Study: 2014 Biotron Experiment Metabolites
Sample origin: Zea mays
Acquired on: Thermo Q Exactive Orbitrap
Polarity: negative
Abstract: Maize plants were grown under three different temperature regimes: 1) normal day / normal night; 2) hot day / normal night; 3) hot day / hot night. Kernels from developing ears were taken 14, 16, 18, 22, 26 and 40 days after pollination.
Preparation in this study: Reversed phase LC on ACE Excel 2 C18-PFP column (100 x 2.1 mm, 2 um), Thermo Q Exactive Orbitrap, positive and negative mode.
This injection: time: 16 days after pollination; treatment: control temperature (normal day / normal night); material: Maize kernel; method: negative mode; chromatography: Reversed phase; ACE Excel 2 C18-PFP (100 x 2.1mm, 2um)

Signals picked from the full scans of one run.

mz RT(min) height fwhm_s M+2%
92.025 0.06 1.1e6 3 -
155.036 0.06 6.4e5 4 -
118.016 0.06 5.1e7 1 -
127.026 0.06 2.0e7 1 -
93.020 0.06 1.7e7 1 -
117.021 0.06 1.5e7 1 -
136.026 0.06 1.4e7 1 -
90.009 0.06 1.2e7 1 -
142.016 0.06 8.7e6 1 -
107.036 0.06 7.5e6 1 -
108.031 0.06 6.9e6 1 -
160.037 0.06 6.7e6 1 -
94.004 0.06 6.1e6 1 -
112.015 0.06 5.8e6 1 -
161.022 0.06 5.1e6 1 -
145.027 0.06 5.0e6 1 -
132.032 0.06 4.9e6 1 -
135.042 0.06 4.7e6 1 -
137.010 0.06 4.1e6 1 -
111.031 0.06 4.1e6 1 -
120.032 0.06 3.9e6 1 -
150.042 0.06 3.9e6 1 -
160.026 0.06 3.2e6 1 -
175.037 0.06 3.1e6 1 -
159.042 0.06 3.1e6 1 -
131.036 0.06 2.9e6 2 7
141.021 0.06 2.8e6 1 -
128.011 0.06 2.7e6 1 -
135.031 0.06 2.5e6 1 -
185.033 0.06 2.4e6 1 -
144.031 0.06 2.4e6 1 -
109.015 0.06 2.2e6 1 -
108.020 0.06 2.0e6 1 -
174.053 0.06 2.0e6 1 -
121.015 0.06 1.9e6 1 -
155.021 0.06 1.9e6 1 -
145.016 0.06 1.8e6 1 -
133.027 0.06 1.8e6 1 -
169.048 0.06 1.7e6 1 -
123.031 0.06 1.7e6 1 -
163.037 0.06 1.7e6 1 -
146.011 0.06 1.6e6 1 -
134.011 0.06 1.6e6 1 -
134.047 0.06 1.5e6 1 -
156.031 0.06 1.5e6 1 -
146.047 0.06 1.5e6 1 -
184.038 0.06 1.4e6 1 -
162.042 0.06 1.3e6 1 -
174.042 0.06 1.3e6 1 -
158.047 0.06 1.3e6 1 -
121.052 0.06 1.3e6 2 -
147.042 0.06 1.2e6 1 -
169.026 0.06 1.2e6 1 -
125.047 0.06 1.1e6 2 -
122.047 0.06 9.9e5 1 -
159.031 0.06 9.9e5 1 -
149.058 0.06 9.5e5 1 -
148.026 0.06 9.4e5 1 -
82.040 0.06 9.1e5 1 -
171.042 0.06 9.0e5 1 -
147.031 0.06 8.8e5 1 -
161.058 0.06 8.3e5 2 -
186.053 0.06 8.0e5 1 -
119.036 0.06 7.9e5 1 -
183.042 0.06 7.9e5 1 -
149.047 0.06 7.8e5 1 -
132.020 0.06 7.5e5 1 -
124.015 0.06 7.2e5 1 -
133.016 0.06 7.2e5 1 -
173.058 0.06 7.2e5 1 -
96.020 0.06 7.1e5 1 -
161.046 0.06 6.8e5 13 -
124.027 0.06 6.6e5 1 -
170.047 0.06 6.3e5 1 -
144.020 0.06 6.1e5 2 -
168.031 0.06 6.0e5 1 -
137.047 0.06 5.9e5 1 -
185.058 0.06 5.6e5 1 -
176.058 0.06 5.6e5 1 -
116.928 0.07 1.1e7 1 -
83.025 0.07 1.7e6 1 -
110.036 0.07 1.1e6 2 -
133.052 0.07 7.0e5 2 -
106.041 0.08 2.0e7 1 -
109.041 0.08 2.5e6 1 -
145.052 0.08 1.8e6 2 -
130.041 0.08 1.6e6 4 -
120.057 0.08 1.2e6 1 -
124.052 0.08 1.1e6 1 -
122.036 0.08 1.0e6 2 -
163.062 0.08 1.0e6 1 -
132.057 0.08 1.0e6 1 -
148.052 0.08 9.1e5 2 -
157.052 0.08 9.1e5 1 -
134.036 0.08 8.2e5 2 -
171.068 0.08 6.3e5 1 -
159.067 0.08 5.9e5 1 -
190.928 0.09 5.1e6 2 7
187.929 0.09 5.0e6 1 2
146.939 0.09 3.2e6 2 -
143.939 0.09 2.7e6 1 4
184.929 0.09 1.3e6 1 -
140.939 0.09 9.8e5 1 3
258.916 0.09 8.2e5 2 -
180.899 0.09 7.8e5 2 -
100.004 0.11 7.6e5 11 -
174.956 0.12 3.6e6 33 -
91.003 0.13 3.9e6 4 -
112.999 0.15 1.1e6 40 -
102.956 0.15 5.8e5 33 -
91.003 0.19 4.4e6 3 -
88.988 0.22 6.1e6 9 -
91.003 0.24 4.6e6 3 -
88.988 0.29 6.7e6 4 -
91.003 0.34 5.0e6 9 -
248.960 0.42 6.1e5 32 -
91.003 0.43 5.0e6 5 -
180.973 0.43 1.2e6 34 -
242.943 0.45 8.4e5 32 -
88.988 0.50 8.4e6 17 -
110.970 0.52 5.2e5 30 -
112.986 0.53 7.5e6 33 -
91.003 0.53 5.2e6 4 -
198.936 0.53 1.1e6 33 -
91.003 0.57 5.2e6 3 -
164.957 0.57 5.8e5 32 -
96.969 0.57 7.5e5 33 -
156.975 0.59 8.5e5 29 -
116.983 0.59 5.3e5 29 -
200.965 0.60 1.2e6 29 -
91.003 0.60 5.1e6 2 -
294.953 0.63 6.8e5 3 13
288.937 0.63 5.5e5 5 -
170.833 0.63 6.8e5 2 -
168.836 0.63 5.2e5 2 -
226.966 0.64 3.1e6 5 -
156.963 0.64 1.6e6 4 -
148.949 0.64 6.7e5 5 40
340.946 0.65 1.1e6 4 30
290.948 0.65 7.3e5 4 -
270.943 0.66 7.8e5 4 -
386.939 0.67 4.7e6 2 40
130.984 0.67 3.6e6 5 13
262.930 0.67 1.1e6 3 58
114.989 0.67 7.4e5 4 16
500.919 0.67 7.2e5 2 -
472.925 0.67 5.2e5 2 -
272.959 0.68 2.5e7 3 26
159.979 0.68 3.2e6 5 4
244.964 0.68 2.0e6 3 57
158.978 0.68 2.9e7 5 -
160.976 0.68 4.1e6 5 1
178.977 0.69 3.7e6 1 -
180.973 0.69 2.6e6 1 -
152.979 0.69 1.7e6 1 -
206.972 0.69 1.4e6 1 -
356.920 0.69 9.2e5 2 29
424.908 0.69 7.2e5 1 35
554.862 0.69 6.8e5 1 60
150.983 0.69 5.3e5 1 -
440.882 0.69 2.6e6 1 43
524.842 0.69 8.5e5 1 45
310.927 0.69 7.9e5 2 22
130.958 0.69 7.7e5 1 -
242.940 0.70 6.8e6 2 -
326.901 0.70 4.8e6 2 27
244.937 0.70 1.4e6 2 5
394.889 0.70 9.6e5 2 25
243.940 0.70 8.2e5 2 8
608.805 0.70 5.5e5 2 57
410.863 0.70 3.9e6 2 35
494.823 0.70 7.1e5 2 45
216.939 0.70 6.2e5 6 -
578.785 0.70 5.6e5 2 52
96.960 0.71 4.0e6 2 -
380.843 0.71 3.4e6 3 29
180.921 0.71 2.1e6 2 -
464.805 0.71 1.7e6 3 35
302.838 0.71 1.7e6 2 -
548.767 0.71 1.2e6 3 45
280.908 0.71 9.3e5 3 13
364.870 0.71 6.7e5 3 -
386.800 0.71 6.6e5 2 -
632.727 0.71 6.4e5 2 52
196.947 0.71 5.2e5 4 -
296.882 0.72 6.1e6 3 21
212.921 0.72 3.0e6 4 14
128.960 0.73 3.9e7 4 7
342.983 0.73 1.6e6 5 7
426.945 0.73 6.8e5 3 13
264.892 0.74 2.3e6 3 16
386.809 0.74 1.8e6 2 27
348.853 0.74 1.7e6 2 22
302.848 0.74 1.5e6 2 -
470.771 0.74 1.1e6 2 39
400.825 0.74 6.8e5 2 -
554.732 0.74 5.9e5 2 -
180.931 0.74 1.0e7 3 7
316.864 0.74 8.7e5 3 -
164.957 0.74 6.6e5 5 -
118.931 0.75 1.9e6 2 -
120.928 0.75 6.8e5 2 -
187.996 0.75 3.6e6 2 7
215.007 0.75 1.9e6 2 6
253.947 0.76 1.1e6 2 16
154.062 0.76 7.6e6 3 -
173.104 0.76 1.5e6 2 -
215.991 0.76 5.9e5 3 -
266.979 0.76 5.2e5 3 -
104.035 0.77 9.8e6 3 1
267.963 0.77 1.3e6 5 -
303.023 0.77 5.4e5 2 -
202.012 0.77 5.3e5 3 -
131.046 0.77 1.9e7 3 1
286.114 0.77 4.5e6 2 2
284.099 0.77 4.0e6 3 -
170.902 0.77 9.2e5 4 -
394.954 0.77 8.7e5 4 -
113.035 0.77 8.3e5 3 -
241.093 0.77 7.3e5 3 -
218.994 0.77 5.9e5 2 -
96.969 0.78 1.3e7 6 -
229.023 0.78 2.8e6 3 6
311.109 0.78 2.7e6 3 -
313.124 0.78 2.6e6 2 -
232.902 0.78 1.9e6 5 -
88.040 0.78 1.6e6 3 -
115.003 0.78 1.4e6 2 -
114.020 0.78 1.1e6 3 -
356.999 0.78 1.0e6 3 -
176.936 0.78 8.8e5 3 -
132.030 0.78 1.5e8 3 1
145.062 0.78 9.1e7 2 1
118.051 0.78 1.9e7 3 -
300.130 0.78 7.6e6 2 1
127.051 0.78 1.9e6 2 -
243.039 0.78 1.5e6 2 -
280.994 0.78 1.4e6 3 -
314.109 0.78 1.4e6 2 -
319.115 0.78 1.4e6 3 -
181.071 0.79 1.3e8 3 1
217.048 0.79 6.5e7 2 33
227.077 0.79 2.5e7 3 2
325.124 0.79 1.8e7 2 -
327.141 0.79 1.8e7 2 2
259.022 0.79 1.5e7 5 2
298.113 0.79 6.9e6 2 -
171.006 0.79 3.8e6 4 -
228.064 0.79 2.4e6 3 -
229.012 0.79 1.7e6 4 -
312.093 0.79 9.4e5 3 -
280.035 0.79 8.0e5 2 -
78.958 0.79 5.5e5 5 -
215.033 0.79 4.7e7 3 32
225.061 0.79 3.8e7 4 -
195.051 0.79 2.3e7 3 2
279.048 0.79 1.1e7 2 2
184.986 0.79 9.9e6 4 -
277.032 0.79 9.0e6 3 -
119.035 0.79 7.5e6 4 -
71.013 0.79 2.4e6 2 -
245.043 0.79 2.3e6 3 -
186.052 0.79 1.3e6 2 -
271.067 0.79 1.2e6 3 -
168.043 0.79 9.6e5 3 -
209.030 0.79 7.3e5 3 -
133.027 0.79 6.5e5 3 -
179.056 0.80 9.2e7 5 -
89.024 0.80 1.4e7 5 -
113.024 0.80 6.0e6 5 -
223.046 0.80 4.5e6 4 -
371.135 0.80 4.2e6 2 -
193.035 0.80 1.7e6 5 -
370.139 0.80 1.1e6 2 -
110.985 0.80 7.9e5 4 -
293.064 0.80 5.4e5 2 -
143.035 0.81 6.8e6 4 -
369.121 0.81 6.3e6 3 -
96.960 0.81 2.5e6 3 -
368.124 0.81 1.7e6 3 -
317.039 0.81 7.7e5 3 -
191.019 0.81 6.9e5 3 -
330.070 0.81 6.1e5 2 -
319.934 0.81 5.5e5 3 -
146.046 0.81 4.5e8 3 1
128.035 0.81 1.2e7 3 -
88.988 0.81 7.4e6 5 -
328.124 0.81 5.9e6 3 3
244.023 0.81 3.6e6 3 -
102.056 0.81 3.4e6 3 -
237.061 0.81 3.1e6 3 -
281.978 0.81 2.7e6 3 11
230.007 0.81 2.1e6 4 -
147.043 0.81 1.7e6 3 -
355.105 0.81 7.9e5 2 -
244.067 0.81 6.0e5 3 -
466.988 0.81 5.8e5 2 -
281.969 0.81 5.4e5 3 -
165.040 0.82 3.2e7 3 1
161.045 0.82 1.9e7 5 1
326.109 0.82 8.3e6 3 -
101.024 0.82 6.8e6 5 -
367.105 0.82 4.1e6 4 -
331.055 0.82 3.8e6 2 6
131.035 0.82 3.4e6 4 -
149.045 0.82 2.5e6 5 -
369.010 0.82 1.2e6 2 -
366.108 0.82 1.1e6 3 -
242.052 0.82 9.2e5 3 -
353.089 0.82 8.5e5 2 -
151.061 0.82 6.5e5 4 -
315.081 0.82 6.0e5 2 -
444.031 0.82 5.8e5 2 -
269.051 0.82 9.6e5 4 -
129.019 0.82 5.4e5 6 -
458.151 0.83 8.8e6 2 5
87.008 0.83 1.7e6 4 -
496.107 0.83 7.6e5 2 -
490.178 0.83 7.0e5 2 -
125.024 0.83 6.1e5 5 -
207.051 0.83 5.6e6 4 -
409.074 0.83 4.3e6 2 3
347.075 0.83 3.8e6 3 32
401.094 0.83 1.3e6 2 -
444.136 0.83 6.6e5 2 -
216.939 0.83 5.3e5 3 -
135.030 0.84 2.0e7 2 1
357.103 0.84 1.7e7 2 3
311.098 0.84 3.9e6 2 4
441.065 0.84 1.6e6 2 4
174.088 0.84 1.4e6 2 -
457.167 0.84 9.3e5 3 -
389.130 0.84 5.7e5 2 -
214.033 0.84 5.3e5 3 -
166.975 0.84 5.5e6 2 -
315.092 0.84 7.4e5 2 -
78.958 0.84 5.5e5 3 -
284.099 0.85 2.1e6 2 -
87.008 0.85 1.3e6 3 -
286.114 0.85 9.8e5 1 -
132.067 0.85 5.4e5 2 -
194.103 0.85 7.4e5 1 -
329.108 0.85 5.9e5 1 -
431.104 0.86 5.2e6 1 -
565.047 0.86 2.5e6 3 -
460.167 0.86 1.3e6 2 -
105.019 0.86 7.7e5 1 -
535.037 0.86 7.5e5 3 -
488.162 0.86 1.8e7 7 5
487.178 0.86 4.3e6 7 -
473.162 0.86 1.5e6 7 -
446.151 0.86 1.4e6 2 -
477.145 0.86 1.4e6 2 -
509.090 0.86 9.7e5 3 -
417.125 0.86 8.1e5 3 -
507.156 0.86 7.3e5 5 -
624.137 0.87 2.2e6 2 -
404.104 0.87 9.5e5 5 -
543.110 0.87 5.7e5 2 -
533.172 0.87 6.4e6 2 6
729.229 0.87 6.3e6 3 -
447.136 0.87 6.0e6 3 5
191.056 0.87 3.8e6 5 -
402.994 0.87 3.5e6 5 -
221.030 0.87 2.2e6 3 -
795.192 0.87 1.6e6 2 -
551.183 0.87 1.5e6 3 -
426.022 0.87 1.5e6 3 -
491.160 0.87 1.4e6 3 -
207.014 0.87 1.4e6 2 -
714.169 0.87 1.2e6 3 -
635.649 0.87 7.6e5 2 -
609.132 0.87 5.7e5 2 -
428.141 0.87 5.5e5 3 -
387.114 0.88 3.0e8 3 3
341.108 0.88 7.5e7 3 3
683.225 0.88 2.5e7 3 8
521.171 0.88 4.5e6 3 5
209.066 0.88 3.0e6 3 -
609.189 0.88 1.9e6 3 -
519.155 0.88 1.9e6 3 -
267.072 0.88 1.6e6 3 -
725.682 0.88 8.2e5 2 -
806.706 0.88 7.2e5 3 -
664.160 0.88 6.2e5 2 -
588.074 0.88 6.1e5 3 -
885.225 0.88 6.0e5 2 -
501.194 0.88 6.0e5 2 -
439.086 0.88 2.3e7 9 4
549.166 0.88 8.8e5 3 -
274.105 0.88 5.8e5 3 -
377.085 0.89 2.5e7 7 27
732.208 0.89 5.2e5 3 -
719.201 0.89 1.7e6 7 41
445.119 0.89 8.5e5 2 -
471.075 0.90 5.7e6 3 7
474.147 0.90 4.5e6 7 -
461.151 0.90 7.7e5 3 -
813.193 0.90 7.1e5 3 15
236.023 0.90 6.2e5 5 -
